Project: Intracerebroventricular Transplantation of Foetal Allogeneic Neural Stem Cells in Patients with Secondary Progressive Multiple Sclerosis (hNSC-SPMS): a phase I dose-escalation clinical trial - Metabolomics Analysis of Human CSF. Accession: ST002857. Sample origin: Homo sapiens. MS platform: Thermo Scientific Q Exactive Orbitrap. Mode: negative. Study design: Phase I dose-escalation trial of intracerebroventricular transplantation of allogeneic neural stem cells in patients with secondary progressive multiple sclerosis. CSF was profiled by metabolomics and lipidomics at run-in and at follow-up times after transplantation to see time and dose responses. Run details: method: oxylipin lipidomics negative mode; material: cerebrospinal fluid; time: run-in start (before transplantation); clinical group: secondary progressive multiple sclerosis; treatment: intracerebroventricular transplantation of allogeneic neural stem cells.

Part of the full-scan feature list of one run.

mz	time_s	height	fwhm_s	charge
212.020	47	4.7e4	3	-
228.813	47	4.3e4	4	-
107.024	47	3.3e4	3	-
250.954	47	2.2e5	5	-
525.708	47	1.3e5	4	-
168.831	47	1.3e5	6	-
468.815	47	9.5e4	4	-
290.088	47	8.4e4	5	-
386.878	47	8.1e4	4	-
340.712	47	7.0e4	5	-
114.933	47	6.3e4	6	-
223.918	47	5.9e4	9	-
177.859	47	5.0e4	5	-
330.801	47	4.2e4	3	-
140.011	47	4.1e4	5	-
463.755	47	3.8e4	2	-
294.815	48	1.6e5	9	-
148.863	48	1.4e5	5	-
264.781	48	1.2e5	5	-
523.711	48	9.4e4	4	-
355.855	48	7.4e4	3	-
526.773	48	7.3e4	4	-
469.746	48	6.8e4	3	-
156.915	48	5.9e4	5	-
274.104	48	5.8e4	5	-
199.512	48	5.3e4	3	-
266.778	48	5.3e4	2	-
241.758	48	4.8e4	2	-
182.949	48	4.6e4	3	-
149.934	48	4.5e4	3	-
470.812	48	4.2e4	3	-
202.828	48	3.2e4	3	-
166.835	48	2.6e5	5	-
408.859	48	9.1e4	5	-
466.818	48	8.3e4	4	-
388.874	48	8.2e4	4	-
338.715	48	7.8e4	4	-
182.906	48	7.3e4	9	-
395.825	48	7.2e4	4	-
397.822	48	7.2e4	5	-
